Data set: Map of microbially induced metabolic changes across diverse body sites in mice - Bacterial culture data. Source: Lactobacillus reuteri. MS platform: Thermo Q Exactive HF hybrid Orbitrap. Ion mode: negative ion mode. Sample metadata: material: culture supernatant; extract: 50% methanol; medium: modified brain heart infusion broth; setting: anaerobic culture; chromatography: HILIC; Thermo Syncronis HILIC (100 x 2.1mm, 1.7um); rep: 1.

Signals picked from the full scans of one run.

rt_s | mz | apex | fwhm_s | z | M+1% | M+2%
490 | 241.118 | 1.4e4 | 44 | - | - | -
490 | 92.928 | 1.4e4 | 5 | - | - | -
490 | 316.799 | 1.4e4 | 5 | - | - | -
490 | 342.126 | 1.3e4 | 6 | - | - | -
490 | 486.233 | 1.3e4 | 5 | - | - | -
490 | 147.938 | 1.2e4 | 6 | - | - | -
490 | 640.328 | 9.9e4 | 3 | 1 | 29 | -
490 | 360.176 | 6.6e4 | 3 | 1 | 19 | -
490 | 348.122 | 4.1e4 | 3 | - | - | -
490 | 90.027 | 3.5e4 | 121 | - | - | -
490 | 421.181 | 2.9e4 | 5 | - | - | -
490 | 300.191 | 1.8e4 | 3 | - | - | -
490 | 383.203 | 1.8e4 | 4 | - | - | -
490 | 477.281 | 1.7e4 | 5 | - | - | -
490 | 385.135 | 1.6e4 | 3 | - | - | -
490 | 575.336 | 1.6e4 | 6 | - | - | -
490 | 352.150 | 1.5e4 | 2 | - | - | -
490 | 338.134 | 1.4e4 | 4 | - | - | -
491 | 258.069 | 7.6e4 | 2 | - | - | -
491 | 388.171 | 7.5e4 | 3 | - | - | -
491 | 216.048 | 6.6e4 | 3 | - | - | -
491 | 144.027 | 3.0e4 | 2 | - | - | -
491 | 72.009 | 2.2e4 | 2 | - | - | -
491 | 248.959 | 1.9e4 | 9 | - | - | -
491 | 292.139 | 1.8e4 | 48 | - | - | -
491 | 84.009 | 1.8e4 | 24 | - | - | -
491 | 240.009 | 1.8e4 | 3 | - | - | -
491 | 187.996 | 1.3e4 | 2 | - | - | -
491 | 457.228 | 1.2e4 | 7 | - | - | -
492 | 114.019 | 7.5e4 | 4 | - | - | -
492 | 230.113 | 6.2e4 | 3 | - | - | -
492 | 187.072 | 5.1e4 | 3 | - | - | -
492 | 375.187 | 3.3e4 | 5 | 1 | 15 | -
492 | 359.192 | 2.6e4 | 4 | - | - | -
492 | 470.260 | 2.1e4 | 3 | - | - | -
492 | 366.213 | 1.6e4 | 4 | - | - | -
492 | 445.228 | 1.6e4 | 5 | - | - | -
492 | 403.218 | 1.5e4 | 7 | - | - | -
492 | 95.025 | 1.4e4 | 3 | - | - | -
492 | 372.137 | 1.4e4 | 5 | - | - | -
492 | 398.203 | 1.2e4 | 5 | - | - | -
492 | 267.020 | 1.2e4 | 3 | - | - | -
493 | 355.197 | 7.7e4 | 3 | 1 | 16 | -
493 | 256.129 | 7.3e4 | 3 | - | - | -
493 | 196.072 | 7.0e4 | 3 | - | - | -
493 | 560.237 | 5.6e4 | 4 | - | - | -
493 | 273.108 | 1.5e4 | 4 | - | - | -
493 | 343.124 | 1.4e4 | 4 | - | - | -
493 | 374.155 | 7.0e4 | 4 | - | - | -
493 | 494.221 | 1.6e4 | 3 | - | - | -
493 | 182.056 | 1.6e4 | 3 | - | - | -
494 | 387.113 | 6.3e4 | 4 | - | - | -
494 | 412.218 | 4.8e4 | 8 | 1 | 18 | -
494 | 594.250 | 3.6e4 | 3 | 1 | 28 | -
494 | 704.305 | 3.4e4 | 5 | 1 | 28 | -
494 | 379.170 | 2.9e4 | 6 | 1 | 15 | -
494 | 435.186 | 2.1e4 | 6 | 1 | 16 | -
494 | 576.268 | 2.0e4 | 3 | - | - | -
494 | 486.255 | 1.9e4 | 3 | - | - | -
494 | 148.061 | 1.6e4 | 3 | - | - | -
495 | 308.124 | 5.7e4 | 2 | - | - | -
495 | 498.255 | 1.7e4 | 4 | - | - | -
495 | 415.218 | 1.7e4 | 3 | - | - | -
495 | 642.321 | 1.3e4 | 5 | - | - | -
496 | 302.134 | 1.0e5 | 6 | 1 | 12 | -
496 | 318.165 | 7.6e4 | 3 | - | - | -
496 | 502.773 | 2.1e4 | 3 | 2 | 46 | -
496 | 372.187 | 1.4e4 | 4 | - | - | -
496 | 346.160 | 1.1e5 | 5 | 1 | 13 | -
496 | 331.161 | 5.9e4 | 4 | 1 | 16 | -
496 | 230.113 | 5.6e4 | 4 | - | - | -
496 | 171.077 | 4.0e4 | 3 | - | - | -
496 | 477.281 | 3.8e4 | 4 | 1 | 30 | -
496 | 601.264 | 2.1e4 | 3 | - | - | -
496 | 420.197 | 2.1e4 | 4 | - | - | -
496 | 270.119 | 1.8e4 | 2 | - | - | -
496 | 740.321 | 1.8e4 | 5 | - | - | -
496 | 224.076 | 1.6e4 | 5 | - | - | -
496 | 358.171 | 1.4e4 | 3 | - | - | -
496 | 178.071 | 1.4e4 | 5 | - | - | -
496 | 366.129 | 1.3e4 | 5 | - | - | -
497 | 187.108 | 5.2e4 | 3 | - | - | -
497 | 484.239 | 4.1e4 | 6 | 1 | 22 | -
497 | 569.291 | 4.0e4 | 3 | - | - | -
497 | 663.297 | 1.6e4 | 4 | - | - | -
497 | 510.216 | 1.4e4 | 4 | - | - | -
497 | 167.996 | 1.4e4 | 4 | - | - | -
498 | 263.069 | 3.4e4 | 4 | - | - | -
498 | 511.265 | 3.2e4 | 3 | 1 | 29 | -
498 | 573.265 | 1.9e4 | 6 | 1 | 37 | -
499 | 559.271 | 1.2e5 | 3 | 1 | 25 | -
499 | 380.228 | 5.1e4 | 7 | 1 | 18 | -
499 | 216.098 | 3.6e4 | 2 | - | - | -
499 | 406.181 | 2.9e4 | 4 | 1 | 18 | -
499 | 318.129 | 2.4e4 | 4 | - | - | -
499 | 405.197 | 2.1e4 | 4 | - | - | -
499 | 296.064 | 2.0e4 | 15 | - | - | -
499 | 327.166 | 1.6e4 | 4 | - | - | -
499 | 168.027 | 1.2e5 | 3 | - | - | -
499 | 301.150 | 8.9e4 | 4 | - | - | -
